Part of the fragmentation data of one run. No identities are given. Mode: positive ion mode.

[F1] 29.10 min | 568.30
data <- data.frame(mz_array = c(100.05, 101.05, 216.91, 117.05, 424.24, 272.28, 393.77, 405.29, 282.81, 462.74, 322.78, 331.85, 158.87, 390.81, 371.82, 495.81, 302.08, 323.83, 138.09, 438.26, 343.30, 436.10, 391.85, 454.94, 160.98, 444.76, 304.87, 402.06, 202.86, 314.82, 115.04, 361.29, 352.88, 140.97, 203.03, 121.10),
  intensity_array = c(100, 27, 16, 15, 11, 10, 9, 9, 9, 8, 8, 8, 8, 8, 8, 8, 8, 8, 7, 7, 7, 7, 7, 7, 7, 6, 6, 6, 6, 6, 6, 6, 6, 6, 5, 5))

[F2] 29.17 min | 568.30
data <- data.frame(mz_array = c(100.05, 328.78, 101.05, 324.27, 112.04, 358.92, 309.29, 460.28, 438.25, 389.87, 260.01, 125.06, 422.70, 464.89, 311.00, 308.91, 205.87, 318.85, 530.80, 460.71, 146.92, 322.89, 397.24, 347.93, 335.27, 272.87, 273.34, 399.78, 198.05, 352.89, 317.90, 142.92, 338.88, 400.80, 294.83, 363.79),
  intensity_array = c(100, 11, 10, 9, 9, 9, 8, 8, 8, 8, 7, 7, 6, 6, 6, 6, 6, 6, 5, 5, 5, 5, 5, 5, 5, 5, 5, 5, 5, 5, 5, 4, 4, 4, 4, 4))

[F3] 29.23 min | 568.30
data <- data.frame(mz_array = c(100.05, 101.05, 175.92, 428.79, 165.03, 172.92, 414.42, 405.32, 110.95, 111.04, 155.97, 319.87, 274.94, 288.82, 414.75, 336.93, 473.83, 175.00, 369.26, 325.82, 130.97, 333.28, 402.79, 118.87, 418.84, 270.12, 353.29, 371.80, 238.81, 455.80, 327.45, 292.82, 375.04, 123.04, 144.95, 387.80),
  intensity_array = c(100, 19, 17, 15, 14, 13, 13, 11, 10, 9, 9, 9, 9, 9, 9, 9, 9, 8, 8, 8, 8, 8, 8, 7, 7, 7, 7, 7, 7, 7, 7, 6, 6, 6, 6, 6))

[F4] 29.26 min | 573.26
data <- data.frame(mz_array = c(573.25, 343.14, 501.23, 344.14, 503.23, 502.23, 485.20, 424.84, 271.12, 390.94, 269.02, 255.10, 372.29, 272.12, 418.11, 271.93, 438.81, 440.81, 398.83, 396.74, 354.84, 326.13, 305.89, 205.87, 374.79, 436.84, 226.95, 328.83, 404.30, 265.07, 354.88, 198.94, 248.85, 172.90, 437.78, 152.04),
  intensity_array = c(100, 39, 27, 7, 5, 5, 5, 4, 3, 3, 3, 3, 2, 2, 2, 2, 2, 2, 2, 2, 2, 2, 2, 2, 2, 2, 2, 2, 2, 2, 2, 2, 2, 2, 1, 1))

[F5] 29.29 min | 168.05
data <- data.frame(mz_array = c(123.08, 105.06, 110.97, 124.14, 121.29, 105.10, 107.82, 155.23, 102.55, 129.97, 133.36, 113.53, 149.54),
  intensity_array = c(100, 37, 18, 16, 11, 8, 8, 8, 8, 7, 7, 7, 6))

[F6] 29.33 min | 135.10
data <- data.frame(mz_array = c(106.06, 125.95, 104.96, 117.05, 103.68, 101.73, 132.64, 121.04, 105.34, 112.80),
  intensity_array = c(100, 35, 31, 12, 9, 7, 7, 6, 6, 6))

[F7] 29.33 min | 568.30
data <- data.frame(mz_array = c(100.05, 193.91, 316.80, 384.22, 174.92, 381.81, 347.82, 343.80, 402.86, 308.78, 138.86, 308.82, 355.30, 398.02, 397.76, 249.09, 293.83, 330.89, 435.87, 350.85, 436.86, 515.62, 478.19, 290.84, 500.84, 296.18, 233.46, 268.87, 263.95, 292.31, 242.95, 175.91, 302.93, 500.75, 359.31, 317.89),
  intensity_array = c(100, 14, 13, 11, 8, 8, 7, 7, 7, 7, 7, 7, 6, 6, 6, 6, 6, 6, 6, 6, 5, 5, 5, 5, 5, 5, 5, 4, 4, 4, 4, 4, 4, 4, 4, 4))

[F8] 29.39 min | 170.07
data <- data.frame(mz_array = c(118.93, 100.96, 126.94, 102.96, 105.97, 122.94, 102.98, 160.93, 130.43, 159.09, 117.25, 118.69, 162.85, 103.06, 103.49, 148.16, 115.72),
  intensity_array = c(100, 49, 28, 26, 16, 15, 13, 12, 12, 11, 10, 9, 9, 9, 8, 8, 8))

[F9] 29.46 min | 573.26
data <- data.frame(mz_array = c(573.26, 343.14, 501.23, 502.23, 344.14, 271.12, 503.25, 276.84, 154.06, 485.20, 492.80, 244.94, 436.31, 329.02, 456.82, 144.90, 198.94, 477.76, 446.73, 353.94, 431.31, 118.87, 464.83, 380.88, 374.89, 341.32, 361.10, 307.13, 361.87, 423.79, 274.84, 440.91, 170.95, 317.83, 377.29, 432.02),
  intensity_array = c(100, 31, 12, 6, 5, 4, 3, 3, 2, 2, 2, 2, 2, 2, 2, 2, 1, 1, 1, 1, 1, 1, 1, 1, 1, 1, 1, 1, 1, 1, 1, 1, 1, 1, 1, 1))

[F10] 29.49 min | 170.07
data <- data.frame(mz_array = c(134.91, 101.95, 108.96, 124.94, 120.96, 100.95, 112.97, 142.93, 134.14, 104.06, 130.24, 132.05, 124.34, 101.16, 141.19, 145.79),
  intensity_array = c(100, 63, 55, 27, 24, 20, 18, 17, 12, 10, 10, 8, 8, 8, 8, 8))

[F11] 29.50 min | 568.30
data <- data.frame(mz_array = c(100.05, 143.07, 158.05, 382.33, 449.80, 101.05, 158.87, 302.92, 365.39, 167.00, 365.82, 213.04, 271.93, 337.80, 254.86, 297.89, 313.76, 345.86, 348.27, 459.31, 324.78, 336.95, 448.73, 170.94, 314.78, 392.81, 300.04, 488.29, 417.90, 153.01, 472.74, 216.94, 201.41, 335.78, 338.83, 396.33),
  intensity_array = c(100, 18, 16, 13, 13, 11, 11, 10, 10, 10, 9, 9, 9, 9, 9, 8, 8, 8, 8, 7, 7, 7, 7, 7, 6, 6, 6, 6, 6, 6, 6, 6, 6, 5, 5, 5))

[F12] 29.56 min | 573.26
data <- data.frame(mz_array = c(573.26, 343.14, 501.24, 344.14, 502.23, 462.28, 498.74, 254.11, 271.11, 288.79, 429.19, 270.95, 309.98, 209.08, 414.16, 370.87, 253.11, 325.13, 396.01, 340.79, 485.20, 350.31, 542.82, 358.92, 573.44, 267.45, 102.96, 420.98, 145.93, 486.18, 168.86, 217.11, 312.80, 116.87, 429.79, 456.81),
  intensity_array = c(100, 41, 14, 5, 4, 4, 3, 3, 3, 3, 2, 2, 2, 2, 2, 2, 2, 2, 2, 2, 2, 2, 2, 2, 2, 2, 1, 1, 1, 1, 1, 1, 1, 1, 1, 1))

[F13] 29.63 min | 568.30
data <- data.frame(mz_array = c(100.05, 373.30, 101.05, 344.15, 310.82, 240.92, 311.94, 372.76, 230.93, 315.35, 289.87, 101.28, 210.97, 167.90, 359.29, 418.81, 428.29, 364.84, 181.09, 359.77, 123.04, 353.87, 417.90, 396.25, 472.85, 370.84, 396.75, 344.82, 304.41, 454.16, 424.20, 493.64, 218.91, 464.84, 338.93, 286.78),
  intensity_array = c(100, 16, 15, 9, 9, 9, 9, 8, 8, 8, 7, 7, 7, 7, 6, 6, 6, 6, 6, 6, 6, 6, 6, 5, 5, 5, 5, 5, 5, 5, 5, 5, 5, 5, 5, 4))

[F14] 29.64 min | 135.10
data <- data.frame(mz_array = c(103.05, 104.95, 108.08, 121.94, 102.96, 108.57, 128.39, 113.44),
  intensity_array = c(100, 84, 64, 24, 17, 13, 8, 8))

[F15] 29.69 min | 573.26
data <- data.frame(mz_array = c(573.26, 343.14, 501.24, 344.14, 271.11, 325.13, 128.97, 502.23, 307.94, 379.83, 424.27, 322.91, 384.84, 396.26, 370.83, 361.78, 399.42, 437.89, 503.22, 414.26, 253.10, 353.16, 118.87, 244.94, 485.18, 494.75, 364.80, 409.15, 227.89, 438.80, 283.91, 487.27, 297.94, 130.16, 421.82, 573.57),
  intensity_array = c(100, 32, 15, 7, 4, 3, 3, 2, 2, 2, 2, 2, 2, 2, 2, 2, 2, 1, 1, 1, 1, 1, 1, 1, 1, 1, 1, 1, 1, 1, 1, 1, 1, 1, 1, 1))

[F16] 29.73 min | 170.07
data <- data.frame(mz_array = c(100.95, 134.91, 105.04, 108.06, 130.96, 155.90, 102.95, 111.96, 114.53, 115.10, 134.36, 166.22, 153.50, 125.15, 102.05, 122.32, 109.63, 164.54, 129.10, 166.43),
  intensity_array = c(100, 62, 53, 52, 36, 35, 28, 20, 19, 17, 14, 12, 12, 12, 11, 11, 11, 11, 11, 10))

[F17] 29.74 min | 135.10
data <- data.frame(mz_array = c(104.96, 106.07, 102.06, 106.98, 116.20, 110.60, 116.56),
  intensity_array = c(100, 31, 17, 10, 8, 8, 7))

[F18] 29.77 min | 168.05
data <- data.frame(mz_array = c(122.98, 115.05, 101.94, 147.08, 149.56, 141.02, 115.08, 153.27, 162.36, 157.20),
  intensity_array = c(100, 35, 21, 14, 11, 10, 9, 9, 9, 8))

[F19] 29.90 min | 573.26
data <- data.frame(mz_array = c(573.25, 343.14, 501.24, 344.14, 502.24, 271.12, 116.87, 333.32, 476.83, 310.82, 222.95, 272.11, 345.13, 485.21, 445.79, 133.10, 412.77, 436.82, 376.90, 302.92, 272.93, 253.11, 392.83, 197.08, 350.34, 456.84, 373.79, 326.13, 329.77, 429.20, 437.82, 414.32, 458.22, 454.85, 413.19, 403.72),
  intensity_array = c(100, 25, 14, 11, 8, 5, 4, 3, 3, 3, 3, 3, 3, 2, 2, 2, 2, 2, 2, 2, 2, 2, 2, 2, 2, 2, 2, 2, 2, 2, 2, 2, 2, 2, 1, 1))

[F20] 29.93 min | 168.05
data <- data.frame(mz_array = c(129.97, 120.97, 120.94, 104.01, 129.02, 100.97, 101.52, 140.07, 122.58, 101.45, 134.73, 116.84),
  intensity_array = c(100, 58, 56, 46, 35, 16, 14, 11, 11, 9, 9, 9))

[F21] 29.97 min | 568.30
data <- data.frame(mz_array = c(100.05, 101.05, 382.36, 346.88, 332.37, 346.84, 335.34, 416.86, 452.79, 182.96, 442.27, 205.86, 204.95, 255.89, 111.05, 417.24, 370.78, 312.92, 309.28, 395.01, 346.93, 241.12, 465.74, 485.80, 342.80, 450.28, 117.05, 364.34, 387.83, 386.32, 362.76, 160.98, 250.84, 349.85, 349.90, 158.04),
  intensity_array = c(100, 22, 18, 15, 13, 13, 13, 12, 9, 9, 9, 9, 9, 8, 8, 8, 8, 8, 7, 7, 7, 7, 7, 6, 6, 6, 6, 6, 6, 6, 6, 6, 6, 5, 5, 5))

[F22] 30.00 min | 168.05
data <- data.frame(mz_array = c(124.96, 112.38, 104.02, 121.55, 160.76, 139.44, 118.22),
  intensity_array = c(100, 28, 25, 17, 11, 11, 9))

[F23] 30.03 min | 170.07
data <- data.frame(mz_array = c(103.05, 128.07, 167.22, 100.79, 135.19, 137.82, 105.17, 140.94, 129.43, 115.91),
  intensity_array = c(100, 19, 18, 16, 15, 12, 11, 10, 9, 9))

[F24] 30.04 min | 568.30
data <- data.frame(mz_array = c(100.05, 280.78, 101.05, 470.86, 309.91, 182.96, 411.32, 274.04, 310.80, 129.10, 137.10, 291.86, 172.93, 246.87, 267.13, 300.93, 115.03, 329.78, 379.30, 398.79, 128.97, 435.28, 400.90, 443.83, 524.35, 298.87, 162.86, 257.90, 329.29, 199.94, 533.29, 290.83, 497.68, 372.90, 376.75, 112.04),
  intensity_array = c(100, 10, 10, 10, 10, 10, 10, 9, 9, 9, 9, 8, 8, 7, 7, 7, 7, 7, 7, 7, 7, 6, 6, 6, 6, 5, 5, 5, 5, 5, 5, 5, 5, 5, 5, 5))

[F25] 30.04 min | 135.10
data <- data.frame(mz_array = c(120.08, 102.95, 107.05, 108.08, 130.95, 120.14, 118.61, 114.04, 106.70),
  intensity_array = c(100, 31, 24, 20, 6, 5, 4, 4, 4))

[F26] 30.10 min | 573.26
data <- data.frame(mz_array = c(573.25, 343.14, 501.24, 344.14, 502.24, 253.11, 428.71, 271.12, 392.83, 272.11, 374.73, 395.75, 368.80, 382.85, 334.89, 457.21, 310.92, 305.80, 354.87, 325.13, 380.80, 367.85, 313.79, 157.01, 355.28, 345.15, 340.34, 387.32, 373.82, 485.21, 290.84, 495.79, 336.83, 270.93, 317.82, 291.86),
  intensity_array = c(100, 22, 13, 9, 7, 4, 3, 3, 3, 3, 2, 2, 2, 2, 2, 2, 2, 2, 2, 2, 2, 2, 2, 2, 2, 2, 2, 2, 2, 2, 2, 2, 1, 1, 1, 1))

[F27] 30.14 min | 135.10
data <- data.frame(mz_array = c(104.96, 121.09, 131.38, 104.29, 112.27, 102.84, 105.36, 126.64),
  intensity_array = c(100, 25, 9, 8, 8, 8, 8, 7))

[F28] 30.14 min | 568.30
data <- data.frame(mz_array = c(100.05, 116.88, 128.99, 382.80, 413.29, 101.05, 428.78, 297.19, 282.88, 446.80, 182.96, 513.21, 395.28, 422.81, 401.79, 233.90, 290.83, 327.01, 232.89, 502.78, 561.76, 331.32, 416.83, 535.89, 401.85, 538.83, 324.91, 280.89, 113.05, 507.76, 291.86, 118.87, 183.12, 379.75, 392.87, 453.11),
  intensity_array = c(100, 13, 11, 10, 10, 9, 8, 7, 7, 7, 6, 6, 6, 5, 5, 5, 5, 4, 4, 4, 4, 4, 4, 4, 4, 3, 3, 3, 3, 3, 3, 3, 3, 3, 3, 3))

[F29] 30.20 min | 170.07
data <- data.frame(mz_array = c(130.96, 128.97, 100.96, 162.94, 143.39, 128.06, 160.52, 157.27, 161.75, 127.12, 108.40, 128.08),
  intensity_array = c(100, 49, 39, 21, 15, 14, 12, 11, 11, 11, 10, 10))

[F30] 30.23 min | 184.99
data <- data.frame(mz_array = c(100.96, 104.93, 101.96, 102.93, 129.96, 118.07, 101.05),
  intensity_array = c(100, 15, 10, 6, 4, 3, 3))

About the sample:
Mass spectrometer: 6530 QTOF/MS
Sample: run type: blank
Data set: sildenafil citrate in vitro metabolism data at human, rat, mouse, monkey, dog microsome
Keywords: sildenafil, liver microsome, metabolite, metabolism
